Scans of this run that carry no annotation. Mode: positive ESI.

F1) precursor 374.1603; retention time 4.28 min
147.037:22 150.029:15 178.069:15 191.072:14 196.036:15 211.064:29 244.096:34 280.130:21 281.064:14 306.115:22 318.131:15 325.122:63 329.651:17 333.123:57 334.152:20 334.201:14 372.188:15 374.158:100

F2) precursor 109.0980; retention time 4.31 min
96.005:11 99.010:17 109.098:100

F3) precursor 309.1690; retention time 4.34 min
95.084:6 99.083:6 117.091:8 121.063:7 135.101:7 137.130:7 149.019:9 167.024:6 177.119:6 179.048:8 191.125:8 217.088:6 231.078:6 232.047:6 261.061:6 292.264:7 293.234:6 309.167:100

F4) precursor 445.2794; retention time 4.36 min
78.041:1 109.028:1 117.088:2 169.108:1 173.100:1 175.130:1 313.149:1 324.121:1 325.117:1 365.073:1 374.160:1 425.306:2 426.310:1 427.321:2 442.217:1 442.335:1 443.263:4 445.279:100

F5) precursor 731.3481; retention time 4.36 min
173.093:3 185.044:2 207.065:7 269.163:2 270.183:4 333.126:2 367.241:3 368.270:2 424.136:2 437.114:3 459.166:2 569.298:11 570.304:3 635.258:2 679.330:2 729.325:2 729.449:2 731.351:100

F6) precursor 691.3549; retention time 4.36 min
81.026:7 119.082:12 159.116:9 177.128:9 179.149:6 195.146:7 251.163:7 269.175:100 270.177:36 311.137:6 325.122:7 339.179:7 349.239:15 367.246:9 413.216:7 431.239:7 492.185:6 674.350:6

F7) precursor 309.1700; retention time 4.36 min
79.042:4 83.078:8 95.084:11 117.087:10 125.098:9 133.098:13 141.127:10 177.008:9 218.868:10 225.076:7 273.041:9 276.211:5 277.062:9 307.178:8 309.167:100

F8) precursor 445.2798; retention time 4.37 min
103.073:1 117.088:1 145.101:1 236.951:1 265.128:1 270.060:1 346.067:1 363.686:1 366.262:1 388.714:1 412.223:1 425.314:2 426.278:1 426.313:1 439.252:1 442.158:1 443.248:1 445.279:100

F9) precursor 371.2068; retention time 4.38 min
95.047:3 177.050:3 207.067:6 237.145:8 252.096:3 271.062:5 286.084:4 302.133:4 309.031:5 314.081:3 317.077:4 324.105:3 330.088:3 331.117:4 352.328:3 360.079:8 369.228:3 371.208:100

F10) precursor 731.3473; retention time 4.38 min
153.129:4 185.127:4 187.056:4 207.049:5 207.067:4 261.135:4 354.660:5 357.277:4 407.257:4 411.122:6 496.653:5 569.309:10 627.305:6 654.077:4 713.385:6 728.384:5 729.333:11 731.347:100

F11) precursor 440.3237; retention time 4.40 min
115.072:41 117.089:100 173.115:20 175.133:45 231.157:13 232.164:7 233.181:12 249.167:14 261.080:7 289.196:10 291.223:9 347.241:27 387.253:7 397.092:14 403.153:7 405.289:15 423.294:10 440.321:79

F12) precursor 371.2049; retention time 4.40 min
171.082:6 211.058:6 242.050:6 271.060:16 273.098:7 281.097:6 286.085:22 301.067:7 314.084:38 317.064:14 330.055:6 335.665:7 342.066:14 355.244:7 359.077:11 360.089:14 369.225:14 371.207:100

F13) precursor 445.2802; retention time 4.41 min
173.099:1 175.135:1 177.055:2 191.106:1 213.151:1 253.154:1 285.106:1 321.119:1 337.109:1 338.092:1 338.195:1 352.088:3 367.279:1 372.166:1 394.106:1 413.136:1 426.316:2 445.278:100

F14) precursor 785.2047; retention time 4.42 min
144.078:9 145.045:9 171.077:9 301.110:13 311.121:13 331.100:10 381.059:18 389.123:14 396.081:13 397.082:9 411.103:100 412.109:31 418.710:9 477.252:9 610.691:9 730.189:10 741.830:9 781.391:15

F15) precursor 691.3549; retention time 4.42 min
127.032:5 149.131:8 159.121:6 163.054:4 173.042:6 173.097:5 178.133:5 219.136:6 269.177:100 270.181:16 303.162:5 349.233:11 350.246:8 367.248:6 413.220:10 429.140:4 431.235:12 689.149:4

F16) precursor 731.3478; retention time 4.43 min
97.063:3 165.104:3 181.080:3 247.207:2 287.113:3 365.115:2 372.152:3 378.164:2 510.707:2 569.267:5 569.305:4 635.184:2 717.293:3 727.384:6 728.369:4 729.298:4 729.336:3 731.349:100

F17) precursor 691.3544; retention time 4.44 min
95.080:10 144.107:6 147.116:9 149.131:13 159.111:8 173.046:10 195.138:8 269.174:100 269.209:6 270.176:12 285.169:9 321.170:11 349.250:9 350.257:7 361.250:7 377.223:6 395.207:7 431.233:9

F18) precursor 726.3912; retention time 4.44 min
140.111:6 255.158:9 269.174:20 275.202:9 326.134:7 349.239:18 351.084:31 365.235:6 367.241:9 373.214:6 413.219:6 638.325:6 654.352:6 682.360:8 698.397:6 723.370:10 724.374:7 726.386:100

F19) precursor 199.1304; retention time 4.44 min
81.026:100 99.038:7 109.098:8 111.039:5 112.034:6 113.092:14 113.108:16 135.113:10 139.074:36 141.065:6 141.087:7 169.083:11 174.971:8 183.139:8 199.132:45

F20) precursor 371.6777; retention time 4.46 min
199.134:3 221.096:3 270.119:5 285.101:3 285.141:3 299.141:3 314.158:3 327.653:8 331.662:3 340.667:4 341.167:4 343.080:7 349.664:15 350.166:3 350.665:3 353.662:2 360.086:3 371.679:100

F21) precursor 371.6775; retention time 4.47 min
153.018:11 181.012:13 313.072:7 314.074:5 315.088:18 316.093:5 326.660:4 327.051:13 329.104:6 340.656:4 343.082:97 344.082:15 349.671:5 357.099:16 358.107:13 359.109:6 362.673:5 371.679:100

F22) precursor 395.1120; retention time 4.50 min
85.028:3 117.072:3 117.091:15 151.032:4 175.153:3 221.067:3 233.168:3 269.076:4 271.023:3 285.098:4 293.080:3 311.080:3 357.179:5 365.070:20 366.066:3 380.080:5 381.290:7 395.113:100

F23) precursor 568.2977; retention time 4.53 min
99.041:100 100.046:19 185.041:5 185.128:8 219.022:5 231.122:12 234.115:6 257.123:5 287.233:7 323.117:6 327.229:5 347.171:15 390.161:6 426.283:5 429.097:5 435.040:6 462.668:5 568.298:76

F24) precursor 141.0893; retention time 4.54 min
79.048:20 81.066:52 82.069:4 109.062:81 127.075:8 141.091:100

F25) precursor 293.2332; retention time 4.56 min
98.030:8 99.076:7 101.092:22 117.088:100 118.094:7 119.101:5 160.140:9 164.152:5 175.133:22 176.985:5 177.147:12 201.929:6 207.053:5 221.153:5 233.174:8 241.039:6 284.144:12 293.236:20

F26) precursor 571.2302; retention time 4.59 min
109.024:1 115.051:2 117.065:7 127.035:1 129.068:1 145.051:1 147.056:2 159.115:21 160.118:3 177.127:7 305.165:1 323.176:24 324.177:4 325.182:1 389.161:1 527.237:2 569.294:7 571.229:100

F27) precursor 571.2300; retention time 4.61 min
109.059:2 115.033:2 117.067:9 127.039:2 147.054:7 159.115:17 160.123:3 177.130:5 181.099:2 187.105:2 305.165:4 321.167:2 323.177:21 324.180:4 359.123:2 389.157:2 569.295:28 571.230:100

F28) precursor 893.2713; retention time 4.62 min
99.042:9 103.035:19 127.037:62 145.047:40 187.063:8 271.078:7 272.090:7 289.092:11 307.110:9 317.071:8 332.054:9 345.062:95 346.067:85 347.070:11 415.130:7 433.133:15 443.134:100 444.136:22

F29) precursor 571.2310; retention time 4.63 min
147.056:5 158.871:5 159.111:9 177.119:6 239.148:6 269.165:5 323.176:26 347.230:5 384.295:5 410.023:6 444.681:6 473.179:6 477.166:5 479.259:7 561.819:5 568.284:8 569.301:100 571.226:74

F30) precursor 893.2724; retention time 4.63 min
103.039:12 127.038:48 145.048:11 212.052:10 271.084:9 289.090:13 291.109:9 315.050:10 317.071:14 345.061:57 346.067:76 347.078:14 377.205:11 396.188:13 416.119:10 443.131:100 444.137:46 497.167:8

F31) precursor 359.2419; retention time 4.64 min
129.066:7 188.964:10 205.079:8 215.126:6 218.977:6 221.046:8 240.106:5 247.123:5 259.070:7 323.179:7 328.095:7 329.002:5 330.979:6 345.067:5 356.927:5 357.124:6 357.221:5 359.238:100

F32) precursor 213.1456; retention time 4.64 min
83.080:9 148.044:11 149.007:7 175.061:8 189.130:6 195.125:11 213.147:100

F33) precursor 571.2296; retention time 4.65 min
88.072:7 107.081:5 133.091:8 159.113:20 161.009:6 168.099:6 220.034:5 240.150:6 259.060:8 291.115:5 298.096:8 323.163:7 519.179:5 520.209:5 566.810:5 566.922:5 569.295:100 571.228:34

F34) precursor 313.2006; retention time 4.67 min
129.989:4 149.057:5 151.073:4 161.129:4 172.088:4 181.026:4 182.111:5 183.099:6 201.079:3 204.973:3 230.946:3 237.102:6 242.136:3 270.297:5 270.878:7 295.117:4 298.085:5 313.203:100

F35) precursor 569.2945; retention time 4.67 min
123.116:4 155.077:3 160.116:3 165.071:4 197.055:3 206.120:3 223.110:4 223.165:3 239.022:4 299.128:3 305.162:4 323.177:4 345.131:3 355.221:3 471.220:5 565.541:4 567.277:5 569.292:100

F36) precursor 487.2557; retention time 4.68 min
81.065:17 85.062:16 119.079:14 124.107:17 132.036:14 135.116:17 140.095:24 147.062:15 175.133:12 203.181:17 220.095:15 221.190:100 223.210:13 231.044:21 235.071:13 239.202:41 272.220:15 377.676:15

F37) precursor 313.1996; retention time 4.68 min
118.093:2 120.051:1 122.094:2 131.045:2 149.050:1 151.067:1 177.116:1 177.148:1 202.120:1 236.886:1 237.143:1 247.011:1 262.125:2 265.100:1 269.257:2 272.111:1 311.189:3 313.201:100

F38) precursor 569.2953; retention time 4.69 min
115.964:6 132.078:9 159.095:11 159.115:8 167.113:7 175.152:8 187.050:11 189.038:12 243.161:8 251.100:6 369.176:8 413.678:7 457.207:7 471.204:9 511.166:7 566.792:7 567.430:8 569.295:100

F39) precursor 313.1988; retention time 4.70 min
103.054:2 131.006:1 131.047:4 133.004:2 145.052:2 149.057:2 160.087:2 182.123:2 203.098:2 223.129:1 231.131:2 233.027:2 255.008:2 259.020:2 303.114:1 304.141:1 305.164:1 313.200:100

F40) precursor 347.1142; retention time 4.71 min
98.972:8 123.112:5 130.049:6 145.029:15 147.034:8 164.010:8 177.050:11 181.111:8 182.022:10 183.026:7 185.091:8 197.045:57 198.048:14 257.101:11 317.127:6 325.100:8 343.157:5 347.115:100

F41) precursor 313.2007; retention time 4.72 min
101.017:5 131.050:3 160.144:4 161.137:3 174.971:4 179.038:4 195.007:6 215.069:4 223.143:5 237.094:6 243.065:4 254.057:8 255.060:3 282.053:18 283.058:4 293.210:4 298.178:5 313.201:100

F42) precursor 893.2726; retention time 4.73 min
109.025:12 127.038:20 145.045:10 169.047:11 271.074:14 289.095:29 317.073:28 318.069:11 335.052:13 345.063:45 346.065:69 347.068:17 443.134:100 444.135:26 569.290:12 628.280:10 788.351:9 858.519:10

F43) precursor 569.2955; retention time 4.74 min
128.110:5 128.984:6 145.035:5 150.076:6 201.032:6 219.051:7 229.143:5 275.093:8 296.977:5 306.063:6 315.043:11 322.092:6 334.173:6 349.105:7 351.693:7 417.226:6 567.227:6 569.299:100

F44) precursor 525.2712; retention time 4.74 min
105.016:13 109.100:11 111.069:15 119.084:15 124.120:11 135.115:16 175.151:15 203.146:11 259.206:16 260.208:12 275.202:14 277.180:18 277.218:100 278.219:11 305.155:12 359.115:17 522.292:11 525.277:14

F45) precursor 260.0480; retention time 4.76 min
158.028:10 167.050:12 186.028:32 187.025:10 193.001:10 195.034:66 196.032:21 207.031:11 208.031:11 210.011:12 223.061:62 224.064:89 225.045:93 226.046:100 227.040:68 228.043:12 243.003:12 260.046:48

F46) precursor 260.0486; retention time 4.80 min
129.050:12 158.025:14 167.035:11 174.090:12 184.992:10 195.035:31 200.975:11 209.014:18 209.974:15 211.024:14 223.069:14 224.068:100 225.044:78 226.044:50 227.040:52 232.131:12 249.104:12 260.047:28

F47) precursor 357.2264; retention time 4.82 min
97.065:3 147.113:4 169.015:3 177.056:3 197.006:6 271.057:3 287.177:3 291.199:3 299.000:3 299.255:3 301.072:9 303.124:3 311.056:16 312.065:3 329.066:44 344.082:10 355.189:5 357.225:100

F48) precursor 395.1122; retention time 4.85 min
197.020:1 200.020:1 213.154:1 225.050:1 250.975:1 303.159:2 316.047:1 335.160:1 336.115:1 337.069:1 363.093:2 365.066:15 366.071:3 369.039:1 380.091:4 388.096:1 393.207:1 395.113:100

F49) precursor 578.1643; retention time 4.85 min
197.031:5 204.038:5 252.172:5 299.031:13 308.039:10 357.061:8 362.060:10 370.072:8 371.062:36 373.123:6 379.078:14 380.069:5 385.091:8 386.087:52 395.091:11 434.088:5 435.061:8 578.163:100

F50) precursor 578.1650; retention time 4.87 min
162.029:4 290.034:6 299.029:4 351.253:5 362.059:8 363.275:4 369.828:6 371.067:36 371.267:4 372.062:4 386.083:24 386.748:4 387.092:5 395.099:9 405.052:4 441.278:4 449.072:4 578.164:100

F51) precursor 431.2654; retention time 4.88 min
89.057:2 203.022:2 294.835:2 313.193:2 323.071:2 343.026:2 365.014:2 371.062:6 373.106:2 379.079:2 382.074:3 386.093:2 401.106:13 402.117:3 402.361:2 406.001:2 410.117:4 431.263:100

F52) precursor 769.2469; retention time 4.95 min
106.068:2 365.066:6 374.119:2 380.092:2 395.111:100 395.483:3 396.116:21 397.128:28 398.125:7 399.128:6 436.148:3 591.250:2 610.170:2 703.289:3

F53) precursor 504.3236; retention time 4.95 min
118.092:5 137.132:6 168.077:5 173.137:5 177.054:11 191.026:7 191.048:6 200.033:5 207.211:8 301.068:5 351.128:5 446.115:6 478.021:6 479.754:5 500.375:5 501.311:10 502.311:12 504.329:100

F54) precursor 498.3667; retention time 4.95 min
99.079:15 115.076:25 117.089:54 175.139:15 181.086:10 233.179:18 291.216:11 317.806:11 347.239:9 397.964:10 406.293:9 463.338:12 465.116:9 481.342:13 483.348:18 484.348:9 495.293:11 498.368:100

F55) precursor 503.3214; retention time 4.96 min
115.075:1 117.086:2 217.069:1 247.131:1 274.168:1 279.156:1 291.080:1 295.153:1 331.145:1 391.093:1 407.077:1 415.158:2 443.002:1 483.363:4 484.373:1 501.300:2 501.391:1 503.321:100

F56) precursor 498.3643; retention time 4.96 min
115.070:48 117.089:100 118.090:15 127.039:17 157.127:19 173.119:27 175.130:53 231.159:35 233.175:37 292.197:15 347.256:19 349.256:21 380.199:16 412.128:15 481.345:22 482.344:14 483.342:17 498.362:98

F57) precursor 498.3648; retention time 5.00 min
115.073:53 117.088:63 173.115:26 175.133:59 176.142:10 231.159:18 233.178:60 249.166:8 284.086:8 291.220:24 292.221:10 323.726:8 349.261:9 481.344:19 482.371:9 483.358:11 495.279:12 498.362:100

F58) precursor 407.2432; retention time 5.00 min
101.060:3 156.097:4 159.090:4 213.082:4 219.153:3 235.044:4 244.999:4 261.832:3 262.265:3 285.133:3 365.701:3 374.116:4 375.090:3 387.127:3 396.089:4 405.111:3 405.229:45 407.242:100

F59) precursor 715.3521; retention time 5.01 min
121.060:2 247.149:2 259.206:4 311.077:2 363.087:2 437.124:3 455.218:3 493.161:4 494.157:2 529.195:2 550.240:2 553.304:5 571.140:2 683.701:2 712.351:3 713.297:2 713.339:2 715.352:100

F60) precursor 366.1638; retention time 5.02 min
107.084:27 120.087:10 121.099:14 140.956:10 149.133:11 191.024:23 195.021:14 219.026:17 228.067:11 230.997:14 261.023:14 275.199:14 276.136:17 277.217:30 321.047:15 324.140:21 357.159:100 357.658:23

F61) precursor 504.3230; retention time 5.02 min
177.009:6 209.052:6 237.090:7 241.075:7 281.110:6 315.117:5 329.021:7 329.056:5 336.138:6 348.106:6 386.900:4 394.260:6 427.277:4 466.134:6 485.357:4 486.260:4 488.804:5 504.322:100

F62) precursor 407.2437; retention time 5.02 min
108.088:6 123.116:6 233.017:10 255.080:13 259.030:6 260.132:8 263.059:6 295.128:6 297.042:7 301.933:8 323.031:6 342.994:6 345.260:6 347.064:7 353.920:8 365.100:9 404.220:6 407.246:100

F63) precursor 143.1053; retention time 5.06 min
97.099:100 120.018:4 122.058:11 125.096:38 143.104:33

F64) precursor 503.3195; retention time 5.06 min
145.052:4 247.116:4 263.102:3 266.108:4 277.067:3 279.160:14 279.202:5 293.110:4 299.113:4 316.085:4 316.125:4 340.827:3 384.120:4 425.248:5 438.130:6 487.318:5 501.160:3 503.321:100

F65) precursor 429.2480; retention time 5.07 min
102.065:2 137.134:3 143.047:2 182.075:3 183.100:2 190.166:2 199.133:2 217.038:4 281.093:3 294.087:3 298.146:3 306.132:3 307.999:3 315.067:3 427.129:4 427.203:2 427.265:6 429.246:100

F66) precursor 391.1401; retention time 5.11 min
149.096:10 151.071:12 153.016:13 163.025:9 175.073:13 191.029:9 195.020:9 223.024:19 237.046:9 253.070:100 254.079:18 269.167:9 300.061:9 314.026:15 374.089:11 380.179:10 389.132:25 391.142:80

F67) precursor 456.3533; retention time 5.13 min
117.092:36 118.092:10 175.129:77 233.178:36 247.132:13 261.026:10 275.276:10 291.209:13 299.079:11 358.151:10 370.210:11 413.117:22 439.253:11 439.326:41 440.327:32 441.318:15 454.284:19 456.356:100

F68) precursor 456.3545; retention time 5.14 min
117.087:96 118.091:20 131.106:12 133.071:14 175.131:100 207.074:15 233.179:33 263.046:12 270.922:14 275.141:12 300.051:16 349.264:15 367.276:20 419.113:14 439.334:96 440.336:25 453.297:17 456.354:54

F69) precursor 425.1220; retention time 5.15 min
116.042:24 145.092:13 233.066:15 233.192:14 247.086:11 263.051:45 297.173:12 309.049:13 321.183:16 377.829:17 382.178:18 395.076:13 397.108:15 400.153:23 410.062:15 423.153:14 423.194:14 425.126:100

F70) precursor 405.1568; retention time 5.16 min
165.054:3 183.026:9 191.071:4 208.038:5 211.024:11 226.020:3 226.048:25 241.037:6 241.072:92 242.074:9 327.055:3 339.092:4 363.147:3 370.097:3 373.095:10 390.124:3 403.141:29 405.158:100

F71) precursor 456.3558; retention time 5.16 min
100.081:11 117.090:40 135.102:17 175.103:11 175.134:85 176.126:15 177.011:12 193.114:11 233.180:30 269.109:12 291.204:12 314.098:14 350.027:13 365.068:15 416.055:13 439.326:74 440.306:13 456.353:100

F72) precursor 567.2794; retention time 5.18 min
157.086:13 189.038:16 197.007:13 232.129:14 249.021:14 263.123:15 277.219:11 283.170:15 303.199:11 304.206:12 308.086:11 344.051:10 372.883:11 395.073:20 440.666:11 456.152:11 458.099:12 567.281:100

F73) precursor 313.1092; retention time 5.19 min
123.116:3 149.057:3 166.027:3 183.101:8 197.070:5 227.071:3 233.001:4 255.065:16 261.098:3 269.086:4 270.083:5 294.984:4 297.073:5 298.086:18 299.099:3 300.084:5 311.176:5 313.110:100

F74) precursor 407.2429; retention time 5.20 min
137.019:5 145.103:5 183.030:7 223.099:7 226.046:7 226.079:6 241.042:5 241.073:12 241.191:6 305.092:8 317.010:7 321.172:5 333.008:8 366.139:5 379.181:5 398.200:5 405.153:12 407.239:100

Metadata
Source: Citrus sinensis
Acquired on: maXis 4G
Material: leaf
Extract: ethanol (100%)
Project: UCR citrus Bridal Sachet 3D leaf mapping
